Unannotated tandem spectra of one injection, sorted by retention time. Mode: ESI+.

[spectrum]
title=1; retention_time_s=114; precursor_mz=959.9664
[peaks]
> 158.0171 24
> 283.1133 31
> 286.1249 23
> 381.3848 16
> 397.0594 14
> 435.9540 15
> 454.8813 16
> 458.0390 16
> 474.8951 21
> 480.4864 51
> 518.0186 18
> 590.8589 18
> 647.9523 13
> 713.9521 18
> 825.9890 25
> 941.4703 19
> 957.9905 62
> 959.9600 100

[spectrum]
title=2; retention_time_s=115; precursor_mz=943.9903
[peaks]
> 211.0798 5
> 251.0605 6
> 353.0869 5
> 368.6555 10
> 421.1262 5
> 425.0309 4
> 456.9648 5
> 465.5390 6
> 534.0598 4
> 543.2287 7
> 558.7223 4
> 581.9816 4
> 677.9816 10
> 725.9512 4
> 804.0140 5
> 928.8549 5
> 940.9637 6
> 943.9943 100

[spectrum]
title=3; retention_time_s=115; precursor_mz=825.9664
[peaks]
> 245.8944 8
> 254.9198 11
> 258.9608 8
> 263.9031 13
> 315.9049 9
> 337.8982 8
> 337.9121 10
> 338.9397 9
> 348.9889 8
> 355.9081 12
> 469.9074 8
> 581.9211 10
> 582.3265 8
> 582.9007 7
> 611.9296 9
> 693.9504 17
> 822.0145 9
> 825.9645 100

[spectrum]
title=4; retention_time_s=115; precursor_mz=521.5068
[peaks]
> 246.0608 9
> 261.1213 100
> 262.1190 7
> 263.0389 10
> 305.0918 5
> 321.9426 13
> 330.6507 4
> 330.7172 5
> 341.9289 7
> 403.0364 5
> 416.9356 4
> 459.1696 7
> 496.9695 9
> 500.2061 3
> 509.9022 7

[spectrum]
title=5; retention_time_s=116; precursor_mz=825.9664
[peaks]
> 205.0906 6
> 243.8870 4
> 261.1284 5
> 266.8807 9
> 299.9040 4
> 302.9465 7
> 334.8967 4
> 340.0706 7
> 365.0396 7
> 373.2107 6
> 469.9192 10
> 489.1155 5
> 567.1802 4
> 581.9104 6
> 581.9459 4
> 582.9351 5
> 693.9387 7
> 825.9666 100

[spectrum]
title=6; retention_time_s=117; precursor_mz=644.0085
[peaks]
> 312.1591 24
> 324.0321 11
> 338.2136 15
> 362.0708 14
> 366.9636 10
> 377.0085 16
> 380.9136 5
> 385.2724 11
> 413.0379 13
> 551.1316 8
> 557.9015 10
> 566.2007 15
> 637.9174 13
> 644.0076 100

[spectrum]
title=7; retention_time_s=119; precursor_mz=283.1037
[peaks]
> 95.0822 12
> 135.1533 3
> 158.1013 6
> 203.0966 9
> 209.0704 8
> 223.0917 2
> 225.1173 7
> 239.1075 6
> 243.2478 4
> 247.2285 8
> 265.1227 8
> 265.2587 7
> 281.1690 9
> 283.1074 100

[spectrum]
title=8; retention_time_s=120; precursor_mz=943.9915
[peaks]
> 238.1062 19
> 270.0776 14
> 305.0844 8
> 380.0258 8
> 384.1287 9
> 387.0787 6
> 424.9756 31
> 428.0847 14
> 429.1416 15
> 437.1122 14
> 474.7779 5
> 531.1947 12
> 586.1052 9
> 593.0396 13
> 644.0077 11
> 687.1538 6
> 855.9211 15
> 943.9907 100

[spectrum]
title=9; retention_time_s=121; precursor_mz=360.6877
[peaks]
> 97.9841 20
> 110.0677 25
> 116.0507 19
> 116.0671 48
> 129.1014 23
> 157.9922 17
> 164.9969 19
> 176.1219 34
> 181.0553 18
> 208.9965 27
> 231.1235 18
> 253.1306 40
> 304.0056 23
> 315.0586 33
> 317.0700 24
> 320.0323 21
> 333.0562 100
> 359.0611 22

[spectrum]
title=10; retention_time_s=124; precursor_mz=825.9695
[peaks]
> 244.8819 16
> 245.8896 16
> 247.8873 11
> 250.9019 9
> 260.9535 9
> 267.8885 9
> 307.9094 18
> 316.9030 11
> 355.9065 14
> 357.9099 10
> 467.9272 9
> 581.9221 13
> 594.3108 9
> 693.9545 18
> 695.9374 9
> 789.9844 8
> 822.0040 13
> 825.9663 100

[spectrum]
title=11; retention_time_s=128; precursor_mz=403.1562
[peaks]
> 127.0882 11
> 147.0780 18
> 183.1453 9
> 227.1047 10
> 233.1272 7
> 233.1432 8
> 244.1286 62
> 245.1306 12
> 253.1096 8
> 282.1758 18
> 299.2014 17
> 313.2087 10
> 337.1090 7
> 342.0661 11
> 368.1544 7
> 383.9652 8
> 386.0558 8
> 403.1538 100

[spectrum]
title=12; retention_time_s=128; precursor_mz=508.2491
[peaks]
> 110.0374 4
> 110.0700 12
> 191.0868 4
> 209.0963 5
> 227.1177 7
> 248.1428 3
> 254.1322 3
> 379.2081 4
> 391.0170 3
> 391.2077 9
> 392.2227 3
> 402.1977 3
> 419.1999 11
> 420.1991 3
> 427.1661 3
> 434.0073 3
> 462.1248 3
> 508.2531 100

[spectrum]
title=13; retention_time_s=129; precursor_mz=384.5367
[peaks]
> 101.0725 10
> 110.0704 28
> 155.0879 18
> 183.1478 11
> 199.1075 29
> 207.1208 14
> 213.1176 10
> 215.1363 14
> 217.1160 93
> 235.1175 21
> 249.0979 18
> 266.1215 100
> 296.1563 40
> 314.1689 63
> 315.1503 20
> 345.1649 11
> 347.1852 11
> 363.1770 33

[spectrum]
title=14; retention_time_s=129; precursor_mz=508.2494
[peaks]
> 110.0704 16
> 111.0697 3
> 138.0618 3
> 156.0798 2
> 169.0683 2
> 203.0753 3
> 209.0996 3
> 225.9654 3
> 227.1118 32
> 264.1708 2
> 266.1283 3
> 280.1074 4
> 391.2075 11
> 392.2173 3
> 419.1963 5
> 420.2188 3
> 437.2163 10
> 508.2520 100

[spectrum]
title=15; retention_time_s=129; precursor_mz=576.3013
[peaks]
> 110.0734 12
> 126.0532 12
> 155.0892 11
> 169.0624 9
> 207.1236 9
> 217.1209 29
> 235.1195 53
> 236.1198 10
> 238.1299 10
> 266.1273 50
> 267.1136 9
> 267.1333 8
> 296.1245 10
> 314.1714 100
> 315.1756 14
> 332.1589 10
> 363.1797 25
> 576.3080 28

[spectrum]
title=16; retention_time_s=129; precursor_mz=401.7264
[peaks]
> 115.0867 13
> 115.9594 13
> 137.1115 14
> 147.0699 32
> 183.1118 14
> 200.1423 20
> 227.1106 17
> 233.1311 18
> 237.0996 13
> 244.1279 100
> 245.1336 20
> 260.1454 13
> 261.1195 13
> 282.1826 20
> 299.2047 52
> 300.2174 23
> 337.2114 16
> 396.2417 16

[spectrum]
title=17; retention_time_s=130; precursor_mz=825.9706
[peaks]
> 247.8921 6
> 263.9048 9
> 265.9015 4
> 311.0839 4
> 339.8976 4
> 339.9262 4
> 375.9119 4
> 378.9021 4
> 427.9698 5
> 469.9378 5
> 565.9987 5
> 581.9166 7
> 599.2420 4
> 622.0119 4
> 693.9507 6
> 805.7675 5
> 822.3389 6
> 825.9656 100

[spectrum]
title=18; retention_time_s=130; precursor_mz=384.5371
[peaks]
> 101.0707 22
> 110.0717 27
> 183.1476 11
> 199.1126 20
> 207.1265 17
> 215.1380 28
> 217.1150 100
> 221.1041 15
> 235.1198 14
> 237.1232 11
> 244.1637 21
> 249.1007 13
> 259.0847 17
> 266.1230 67
> 296.1593 59
> 314.1679 89
> 315.1562 17
> 363.1792 18

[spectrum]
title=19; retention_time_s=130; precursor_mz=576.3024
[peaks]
> 129.1041 13
> 155.0933 21
> 166.0502 12
> 195.1161 21
> 217.1151 44
> 235.1229 55
> 249.0979 26
> 266.1214 53
> 267.1303 12
> 314.1695 100
> 315.1312 15
> 363.1770 23
> 391.1774 16
> 437.1994 13
> 459.4902 11
> 500.2280 35
> 573.3072 11
> 576.3107 34

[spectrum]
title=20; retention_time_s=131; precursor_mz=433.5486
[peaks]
> 85.0471 26
> 101.0728 46
> 166.0913 24
> 193.0969 27
> 203.0938 23
> 217.1156 77
> 235.1036 25
> 235.1253 25
> 238.0527 24
> 257.1063 32
> 273.1328 24
> 285.1046 55
> 314.1692 100
> 349.1554 35
> 356.1628 42
> 391.1708 24
> 413.1665 45
> 431.2779 25

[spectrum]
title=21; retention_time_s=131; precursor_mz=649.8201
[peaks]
> 166.0613 20
> 166.0792 16
> 214.1254 20
> 217.1169 67
> 221.1008 29
> 226.1172 25
> 235.1238 50
> 258.1356 21
> 276.1048 25
> 285.1008 58
> 286.1165 17
> 293.0627 20
> 303.1823 17
> 314.1730 100
> 315.1687 17
> 367.2395 17
> 402.1473 17
> 647.2826 24

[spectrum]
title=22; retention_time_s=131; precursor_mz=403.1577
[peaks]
> 96.0795 17
> 197.1357 11
> 207.1153 7
> 212.1268 14
> 220.1179 11
> 228.1096 19
> 262.1259 8
> 284.1254 7
> 296.1621 15
> 301.1537 8
> 318.1342 9
> 338.8574 9
> 354.9980 9
> 359.1406 8
> 380.2076 9
> 387.2041 8
> 391.1940 10
> 403.1566 100

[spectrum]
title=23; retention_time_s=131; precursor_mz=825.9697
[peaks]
> 206.0992 8
> 211.9334 8
> 223.8930 8
> 228.9079 9
> 232.9274 7
> 234.9626 9
> 245.8521 8
> 263.8994 23
> 265.8958 8
> 265.9542 7
> 303.0638 7
> 306.9009 7
> 319.9467 11
> 327.0683 7
> 467.9088 7
> 561.9393 7
> 619.9489 7
> 825.9706 100

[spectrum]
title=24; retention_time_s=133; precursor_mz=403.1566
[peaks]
> 136.0747 30
> 147.0400 17
> 147.0813 24
> 175.0822 19
> 183.1466 11
> 199.1384 16
> 201.9784 21
> 241.1306 21
> 244.1273 77
> 255.1486 20
> 259.1109 13
> 264.1212 12
> 273.1276 16
> 304.1469 13
> 387.1904 12
> 396.1240 15
> 401.1682 12
> 403.1615 100

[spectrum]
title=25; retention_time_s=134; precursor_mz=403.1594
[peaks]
> 84.0469 15
> 91.0608 18
> 156.0819 10
> 166.0969 13
> 227.1035 12
> 237.1263 17
> 239.1354 8
> 244.1362 26
> 244.1794 20
> 275.0985 12
> 280.1474 10
> 281.1686 13
> 305.1571 5
> 347.2008 11
> 369.6540 13
> 379.0858 9
> 386.1845 8
> 403.1553 100

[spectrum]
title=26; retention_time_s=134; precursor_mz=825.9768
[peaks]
> 225.8827 55
> 227.9226 43
> 229.9203 100
> 232.9789 48
> 245.1274 42
> 252.0779 51
> 252.9242 51
> 263.9055 68
> 280.1336 38
> 291.9128 45
> 297.9290 42
> 337.8920 86
> 355.8785 42
> 412.1129 42
> 449.9240 57
> 555.8868 55
> 581.9210 93
> 693.9359 45

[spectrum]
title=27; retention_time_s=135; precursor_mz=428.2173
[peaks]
> 101.0682 17
> 166.0600 34
> 183.1499 24
> 199.1050 19
> 208.1136 19
> 217.1195 89
> 218.1167 22
> 235.1187 32
> 252.0803 32
> 266.1245 60
> 269.1074 100
> 270.1081 27
> 314.1726 69
> 315.1710 18
> 363.1761 47
> 380.1759 20
> 391.1725 24
> 397.1643 34

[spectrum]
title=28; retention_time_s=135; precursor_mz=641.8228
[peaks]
> 191.0819 13
> 195.1178 11
> 217.1170 43
> 218.1003 10
> 218.1258 14
> 229.0948 11
> 235.1210 17
> 266.1278 22
> 269.1108 46
> 276.1089 12
> 314.1683 100
> 315.1772 13
> 341.2235 11
> 363.1774 15
> 391.1635 12
> 397.1679 32
> 413.2573 13
> 641.8148 12

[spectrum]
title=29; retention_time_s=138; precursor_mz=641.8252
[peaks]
> 84.0502 19
> 98.0597 24
> 166.0604 42
> 199.1028 24
> 217.1109 100
> 235.1170 21
> 242.1193 22
> 266.1142 29
> 269.1037 47
> 270.1094 22
> 314.1685 86
> 317.1243 21
> 358.1567 20
> 363.1814 24
> 367.1743 23
> 397.1591 44
> 398.1488 24
> 641.8240 40

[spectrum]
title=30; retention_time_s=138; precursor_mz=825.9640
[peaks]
> 166.0462 8
> 183.9081 6
> 245.8586 5
> 245.8932 13
> 256.9655 5
> 266.8798 6
> 337.8604 7
> 419.8672 9
> 433.9176 6
> 472.9184 6
> 561.9091 6
> 581.9260 9
> 686.3583 5
> 693.9503 8
> 695.9495 5
> 712.2878 5
> 713.9481 7
> 825.9624 100

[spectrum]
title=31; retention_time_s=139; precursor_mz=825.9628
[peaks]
> 189.0830 6
> 236.8593 6
> 245.8954 11
> 247.8837 7
> 264.8760 4
> 271.9403 4
> 337.9026 6
> 409.2625 6
> 411.9222 6
> 437.6892 8
> 439.9166 5
> 497.2214 5
> 513.0999 5
> 581.9373 7
> 644.0476 4
> 693.9371 7
> 695.9362 7
> 825.9677 100

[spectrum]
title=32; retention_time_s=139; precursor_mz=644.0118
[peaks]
> 166.0487 16
> 200.1180 15
> 217.1190 20
> 226.1203 16
> 236.1265 16
> 249.0989 15
> 265.0698 18
> 266.1250 29
> 269.1057 49
> 270.1009 14
> 314.1682 56
> 364.1759 17
> 366.6985 16
> 376.1773 16
> 379.1481 15
> 641.8215 31
> 642.3080 16
> 644.0094 100

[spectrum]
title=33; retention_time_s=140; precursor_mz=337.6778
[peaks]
> 110.0686 8
> 130.0517 10
> 143.1172 48
> 145.1008 6
> 147.0729 15
> 156.0710 6
> 166.0490 6
> 171.1128 51
> 172.1095 7
> 227.1048 7
> 233.1274 17
> 244.0380 7
> 244.1285 100
> 244.1667 10
> 245.1051 9
> 261.1237 13
> 268.1733 6
> 329.6670 6

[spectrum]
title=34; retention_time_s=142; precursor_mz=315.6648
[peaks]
> 75.9275 33
> 84.0451 72
> 102.0507 68
> 110.0644 35
> 120.0784 34
> 129.1015 72
> 130.0459 49
> 181.1313 70
> 183.1450 33
> 197.1222 69
> 199.0998 44
> 201.1220 50
> 227.0980 100
> 240.1341 77
> 241.1327 56
> 244.1272 34
> 258.1573 58
> 272.1378 40

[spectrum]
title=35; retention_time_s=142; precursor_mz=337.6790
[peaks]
> 84.0771 5
> 102.0519 5
> 115.0822 9
> 143.1174 34
> 144.1227 5
> 165.0787 7
> 171.1100 39
> 172.1155 17
> 181.1332 6
> 198.1164 6
> 214.1294 5
> 233.1282 36
> 244.1270 100
> 245.1273 12
> 261.1222 12
> 266.1580 10
> 267.1676 7
> 291.1062 5

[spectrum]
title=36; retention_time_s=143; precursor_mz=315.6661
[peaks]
> 84.0442 16
> 101.0724 26
> 129.0994 38
> 130.0532 28
> 181.0948 15
> 184.1180 19
> 214.0986 31
> 222.1234 32
> 227.0936 22
> 229.1490 45
> 231.1499 18
> 240.1355 28
> 244.1384 24
> 245.0942 17
> 251.1270 17
> 258.1685 16
> 272.1353 100
> 304.1629 31

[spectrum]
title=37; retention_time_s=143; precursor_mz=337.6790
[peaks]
> 110.0704 100
> 130.0852 27
> 171.1124 23
> 186.0918 27
> 198.1238 30
> 199.1019 30
> 209.0933 22
> 217.1139 25
> 217.1414 28
> 231.1180 30
> 240.1282 30
> 244.1316 65
> 244.1650 66
> 245.1740 33
> 248.1633 38
> 261.9968 24
> 272.1156 27
> 273.0723 24

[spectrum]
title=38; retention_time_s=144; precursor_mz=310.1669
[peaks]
> 84.0486 17
> 104.0235 16
> 104.0519 100
> 132.0966 14
> 136.0801 15
> 147.1126 17
> 157.1321 11
> 198.1205 12
> 211.1416 12
> 217.1245 11
> 226.1522 18
> 244.1626 88
> 245.1360 11
> 271.1678 12
> 271.2570 12
> 277.1634 19
> 283.1435 12
> 300.1645 12

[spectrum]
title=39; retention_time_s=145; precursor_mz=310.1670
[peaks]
> 84.0812 17
> 104.0156 12
> 104.0523 100
> 130.0498 13
> 130.0832 11
> 147.0764 18
> 167.1201 17
> 201.1101 26
> 217.1289 12
> 226.1477 23
> 227.1015 13
> 244.1636 67
> 245.1383 18
> 245.1670 14
> 251.1148 23
> 290.1848 15
> 293.0979 13
> 300.1744 19

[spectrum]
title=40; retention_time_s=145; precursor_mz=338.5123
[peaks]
> 85.0983 14
> 110.0698 18
> 116.0716 27
> 129.1000 28
> 130.0834 17
> 139.0966 16
> 146.0592 13
> 147.1137 16
> 155.0919 14
> 169.0989 14
> 181.0841 16
> 189.1168 15
> 226.1571 15
> 244.1612 100
> 245.1733 17
> 248.1519 27
> 266.1637 24
> 289.7017 14

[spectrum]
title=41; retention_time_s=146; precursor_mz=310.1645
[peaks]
> 97.0317 12
> 104.0496 100
> 116.0736 14
> 129.0978 14
> 199.0874 9
> 212.1364 9
> 217.1363 24
> 226.1582 10
> 229.1041 12
> 240.0251 10
> 244.1631 89
> 245.1259 15
> 245.1638 19
> 262.0913 9
> 273.1115 9
> 273.1534 8
> 300.1623 29
> 310.1662 13

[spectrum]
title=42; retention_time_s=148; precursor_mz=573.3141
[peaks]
> 104.0497 14
> 112.0871 15
> 129.1050 24
> 214.1185 17
> 215.0999 18
> 216.0932 17
> 217.1351 15
> 230.1006 20
> 251.1460 14
> 267.0970 20
> 302.1597 17
> 310.1874 13
> 319.1830 14
> 330.0034 13
> 331.1555 13
> 428.2153 24
> 500.2309 17
> 573.3190 100

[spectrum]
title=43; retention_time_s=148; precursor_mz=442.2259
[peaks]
> 110.0617 22
> 111.0675 12
> 116.0701 23
> 140.0758 11
> 169.0839 15
> 199.0770 11
> 203.0755 17
> 203.1065 12
> 211.1451 13
> 228.0587 16
> 233.1245 100
> 234.1359 19
> 337.2026 15
> 342.1855 12
> 363.1804 20
> 405.1568 11
> 440.1585 12
> 440.2485 17

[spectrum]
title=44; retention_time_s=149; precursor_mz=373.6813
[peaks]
> 120.9757 12
> 129.1013 14
> 148.0227 14
> 148.0360 11
> 167.0823 26
> 180.1029 10
> 195.0781 16
> 201.1192 13
> 217.1422 12
> 225.1264 11
> 244.1651 100
> 245.1656 11
> 259.0709 40
> 260.0787 27
> 264.7538 15
> 315.1682 11
> 328.1644 11
> 333.1392 12

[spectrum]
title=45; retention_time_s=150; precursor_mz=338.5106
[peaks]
> 84.0809 28
> 110.0743 44
> 129.1060 26
> 130.0885 17
> 147.1077 17
> 174.0732 18
> 197.1238 17
> 199.1155 17
> 209.0850 18
> 217.1279 47
> 244.1174 19
> 244.1612 100
> 245.1290 17
> 245.1698 21
> 262.1010 17
> 266.1652 19
> 268.1323 18
> 272.1374 17

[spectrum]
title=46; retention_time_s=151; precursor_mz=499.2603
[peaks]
> 110.0760 20
> 167.9293 22
> 185.1535 28
> 207.1390 21
> 217.1169 77
> 218.1291 19
> 221.1028 24
> 234.0833 24
> 294.1948 24
> 308.9950 24
> 314.1673 100
> 315.1567 30
> 367.1142 29
> 384.1829 26
> 433.9600 25
> 474.2129 23
> 475.1979 25
> 476.2284 20

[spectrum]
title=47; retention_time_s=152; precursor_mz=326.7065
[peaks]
> 111.1207 18
> 114.0748 12
> 129.1017 16
> 147.0739 29
> 169.1028 15
> 169.1306 15
> 185.1664 91
> 186.1761 17
> 211.1391 17
> 213.1651 34
> 227.1011 25
> 242.1297 13
> 244.1305 100
> 246.1340 22
> 267.2501 14
> 285.2744 14
> 302.1712 21
> 310.2096 27

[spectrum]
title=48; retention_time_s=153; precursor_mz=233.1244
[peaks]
> 131.9813 10
> 231.3030 4
> 233.1257 100

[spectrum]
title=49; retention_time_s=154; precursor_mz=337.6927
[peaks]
> 110.0576 42
> 116.0704 55
> 120.0791 45
> 129.1009 30
> 158.9512 30
> 159.0902 30
> 185.1677 85
> 213.1250 59
> 217.1317 39
> 235.1301 32
> 244.1240 56
> 244.1594 76
> 249.1411 32
> 254.1418 32
> 331.0144 45
> 331.1218 100
> 334.1759 95
> 336.1855 34

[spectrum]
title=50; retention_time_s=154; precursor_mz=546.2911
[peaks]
> 131.9737 22
> 189.1256 19
> 211.1437 23
> 231.1040 20
> 233.1266 98
> 235.1315 27
> 261.1174 84
> 268.1706 21
> 279.1425 20
> 300.1986 19
> 333.1577 22
> 335.1669 27
> 376.1863 100
> 385.1046 18
> 431.2348 55
> 463.2204 19
> 510.1957 18
> 546.2976 84

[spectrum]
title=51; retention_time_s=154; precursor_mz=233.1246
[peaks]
> 173.0860 100

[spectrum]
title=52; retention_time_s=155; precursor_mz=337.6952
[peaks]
> 102.0564 20
> 118.0818 30
> 119.0872 17
> 169.0377 22
> 179.0662 17
> 185.1664 54
> 205.1127 18
> 213.1575 100
> 214.1644 35
> 217.1280 17
> 226.1517 29
> 244.1629 60
> 266.1653 30
> 294.1515 18
> 314.1045 17
> 331.1171 19
> 332.1081 28
> 334.1718 23

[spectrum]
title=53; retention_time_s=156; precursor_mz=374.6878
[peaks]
> 104.0520 11
> 147.1040 10
> 167.0815 97
> 185.0907 49
> 215.0808 15
> 216.0716 10
> 217.1373 21
> 218.1336 9
> 226.1506 22
> 233.0943 37
> 234.0947 20
> 243.0833 20
> 244.1670 100
> 245.1493 19
> 245.1621 20
> 261.0932 15
> 264.1699 10
> 340.1368 14

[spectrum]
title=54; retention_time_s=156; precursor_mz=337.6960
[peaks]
> 129.0973 29
> 157.1695 26
> 167.1600 35
> 185.1391 27
> 185.1613 100
> 186.1564 26
> 187.1068 33
> 195.1111 27
> 205.1045 28
> 213.1570 60
> 214.1652 26
> 215.1303 40
> 244.1623 41
> 245.1229 27
> 247.1056 26
> 330.1205 27
> 334.1826 36
> 335.1247 31

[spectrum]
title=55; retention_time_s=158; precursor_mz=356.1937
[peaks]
> 102.0570 10
> 159.1049 11
> 164.1066 14
> 166.1253 15
> 170.1474 19
> 193.1369 14
> 225.0269 12
> 226.1120 21
> 254.0018 13
> 271.1338 18
> 280.1214 12
> 296.1793 15
> 301.1510 13
> 303.1154 11
> 323.1656 14
> 331.1163 20
> 331.2016 18
> 356.1902 100

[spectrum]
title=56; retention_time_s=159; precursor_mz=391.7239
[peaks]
> 86.0925 11
> 102.0555 11
> 130.0520 13
> 147.0577 10
> 147.0774 44
> 166.0723 10
> 183.1093 26
> 183.1476 35
> 190.0813 12
> 200.1357 100
> 201.1426 13
> 204.1468 13
> 228.1318 29
> 248.1240 18
> 250.1595 11
> 296.1523 11
> 308.1965 19
> 312.1937 25

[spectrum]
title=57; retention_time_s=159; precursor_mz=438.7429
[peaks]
> 99.0438 17
> 129.1043 30
> 136.0755 33
> 148.0582 100
> 181.0970 22
> 197.0162 14
> 210.1405 16
> 226.1222 46
> 243.1428 17
> 258.1858 15
> 261.1419 52
> 292.1628 69
> 293.1712 17
> 325.2133 18
> 338.1128 18
> 339.2010 17
> 341.2213 15
> 391.2323 39

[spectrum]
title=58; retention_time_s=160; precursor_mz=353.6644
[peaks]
> 87.0996 56
> 118.0831 53
> 121.0851 54
> 177.1682 65
> 182.0808 60
> 183.1236 62
> 189.1377 61
> 197.1297 100
> 204.1004 85
> 213.1554 75
> 217.0730 53
> 217.1293 51
> 271.1409 63
> 279.1202 57
> 284.1283 86
> 297.2081 69
> 301.1515 99
> 314.1305 70

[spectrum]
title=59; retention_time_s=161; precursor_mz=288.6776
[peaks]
> 86.0536 7
> 93.0453 7
> 95.0552 7
> 110.0697 37
> 111.0635 8
> 116.0448 11
> 116.0695 100
> 117.0761 17
> 178.1349 24
> 183.1410 6
> 194.1148 9
> 220.9232 8
> 223.1508 16
> 224.1558 12
> 229.1559 14
> 240.1555 6
> 251.1503 26
> 252.1582 22

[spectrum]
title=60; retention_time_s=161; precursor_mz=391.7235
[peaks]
> 86.0962 13
> 130.0494 31
> 141.1009 14
> 147.0737 40
> 149.0234 19
> 155.1148 13
> 183.1127 20
> 195.1172 15
> 200.1395 100
> 213.0828 18
> 228.1323 58
> 230.0758 15
> 245.1285 15
> 248.1239 17
> 284.1842 13
> 308.1594 13
> 308.2012 13
> 325.1887 15

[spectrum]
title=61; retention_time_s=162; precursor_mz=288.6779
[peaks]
> 86.0956 13
> 107.0604 6
> 110.0706 37
> 116.0683 100
> 175.1174 7
> 178.1319 16
> 183.1464 5
> 185.1122 5
> 189.0214 6
> 193.1212 5
> 194.1204 6
> 199.0504 7
> 223.1525 33
> 229.1579 5
> 251.1488 49
> 252.1508 8
> 269.1495 5
> 271.2493 5

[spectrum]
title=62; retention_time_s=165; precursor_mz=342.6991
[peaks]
> 86.1019 14
> 133.0614 15
> 142.1246 13
> 170.0380 17
> 193.0967 14
> 197.1348 15
> 213.0851 60
> 213.1431 12
> 214.0917 22
> 216.1343 14
> 230.0835 14
> 230.1138 100
> 231.1131 13
> 242.0950 15
> 243.1348 83
> 244.1329 14
> 278.0548 12
> 303.1876 14

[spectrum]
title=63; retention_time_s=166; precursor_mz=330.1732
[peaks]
> 102.0600 16
> 116.0721 19
> 131.0523 11
> 143.1217 38
> 148.0595 42
> 171.1117 74
> 196.1133 13
> 199.1711 11
> 213.1600 23
> 217.1377 16
> 227.1025 34
> 245.1219 100
> 246.1289 12
> 268.1626 31
> 316.1563 17
> 319.0993 17
> 320.1625 13
> 321.6708 13

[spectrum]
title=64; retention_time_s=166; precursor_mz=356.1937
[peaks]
> 165.1375 12
> 189.1168 9
> 191.0537 11
> 213.1156 9
> 213.1598 10
> 215.0488 8
> 224.1537 12
> 234.1368 3
> 243.0929 9
> 258.0997 9
> 266.1094 8
> 271.1439 40
> 272.1429 6
> 296.2095 10
> 297.2082 6
> 298.1792 7
> 354.1642 6
> 356.1902 100

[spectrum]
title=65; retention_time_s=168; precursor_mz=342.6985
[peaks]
> 86.0965 15
> 99.8525 5
> 133.0349 5
> 133.0603 25
> 211.1422 7
> 212.0974 5
> 213.0843 37
> 214.0924 12
> 215.1397 19
> 230.1134 81
> 231.1123 8
> 243.0755 7
> 243.1350 100
> 244.1368 17
> 260.2775 7
> 314.2223 5
> 326.2387 6
> 340.1816 5

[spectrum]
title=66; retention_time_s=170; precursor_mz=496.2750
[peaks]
> 183.1464 28
> 211.1404 8
> 217.1055 9
> 231.1679 10
> 251.1275 10
> 253.1063 10
> 261.1260 9
> 263.1460 9
> 266.1116 56
> 328.2219 10
> 351.2047 99
> 352.2065 25
> 379.1963 82
> 380.1972 25
> 454.0508 9
> 478.2737 10
> 479.2670 13
> 496.2760 100

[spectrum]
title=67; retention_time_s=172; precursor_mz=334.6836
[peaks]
> 86.1001 8
> 116.0676 10
> 133.0646 8
> 156.1002 9
> 177.0849 9
> 184.1047 13
> 195.0777 11
> 197.0832 10
> 201.1229 100
> 202.1246 13
> 209.1248 10
> 212.1013 77
> 213.1052 13
> 229.1077 14
> 229.1537 67
> 230.1523 18
> 249.1584 8
> 267.1271 10

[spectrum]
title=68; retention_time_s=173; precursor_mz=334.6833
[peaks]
> 86.0962 23
> 132.1007 12
> 141.0884 7
> 167.0796 14
> 183.1081 9
> 184.1054 15
> 195.0777 9
> 201.1224 74
> 202.1234 15
> 212.1022 52
> 213.1072 10
> 229.1216 24
> 229.1523 100
> 230.1599 12
> 239.1400 13
> 249.1594 8
> 292.1243 8
> 309.1406 14

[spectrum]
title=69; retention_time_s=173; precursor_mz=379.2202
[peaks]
> 86.0943 59
> 90.0520 38
> 126.0561 45
> 167.0840 49
> 184.1561 43
> 185.0401 42
> 201.1192 39
> 212.1072 94
> 227.1053 42
> 229.1468 44
> 230.1124 49
> 233.1518 49
> 245.1144 37
> 249.0830 38
> 261.1544 100
> 262.1334 46
> 278.1540 47
> 309.1457 50

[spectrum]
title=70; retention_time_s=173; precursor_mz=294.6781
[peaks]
> 106.9183 10
> 110.0609 6
> 116.0710 100
> 117.0734 12
> 117.1406 4
> 122.0737 10
> 167.0998 6
> 171.1462 8
> 174.9790 8
> 178.0667 9
> 202.0938 8
> 215.0766 9
> 235.1564 18
> 263.1023 8
> 263.1474 45
> 264.1404 9
> 265.1541 7
> 291.1376 9

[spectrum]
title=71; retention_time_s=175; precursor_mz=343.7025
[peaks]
> 120.0775 3
> 155.0823 2
> 169.1073 5
> 183.1504 3
> 197.1028 5
> 214.1275 17
> 229.1525 100
> 230.1570 14
> 278.1542 4
> 311.1807 5

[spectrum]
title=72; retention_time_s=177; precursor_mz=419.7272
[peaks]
> 133.0662 3
> 155.0857 3
> 173.1259 3
> 183.1459 6
> 213.0891 7
> 217.1331 9
> 230.1132 100
> 231.1177 9
> 235.1414 2
> 240.1719 3
> 245.1257 7
> 252.1314 4
> 337.2187 10
> 342.1886 2
> 365.1843 2
> 365.2184 10
> 366.2207 6
> 399.2087 2

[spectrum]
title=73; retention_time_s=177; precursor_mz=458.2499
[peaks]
> 122.0748 17
> 159.1124 11
> 165.0226 12
> 169.1040 14
> 185.0183 11
> 195.1118 15
> 197.0608 15
> 197.1279 16
> 226.1164 12
> 229.1534 17
> 241.0373 11
> 251.1355 15
> 326.1385 16
> 360.1771 13
> 395.1754 15
> 430.2268 14
> 430.2540 20
> 458.2470 100

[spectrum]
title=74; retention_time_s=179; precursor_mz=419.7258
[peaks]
> 133.0603 3
> 155.0812 4
> 183.1472 10
> 213.0848 6
> 214.0830 2
> 217.1316 8
> 230.1117 100
> 231.1151 13
> 240.1688 5
> 245.1299 9
> 246.1362 2
> 252.1358 5
> 337.2205 12
> 365.2181 19
> 366.2235 6
> 399.2007 5

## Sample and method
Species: Staphylococcus aureus
Mass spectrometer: maXis
Study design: Staphylococcus aureus isolates were obtained from patients with atopic dermatitis, from lesional and nonlesional skin sites. Extracts were analysed by LC-MS/MS to profile the metabolites of the isolates.
Clinical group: atopic dermatitis
Extract: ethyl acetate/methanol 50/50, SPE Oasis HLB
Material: bacterial isolate extract
Project: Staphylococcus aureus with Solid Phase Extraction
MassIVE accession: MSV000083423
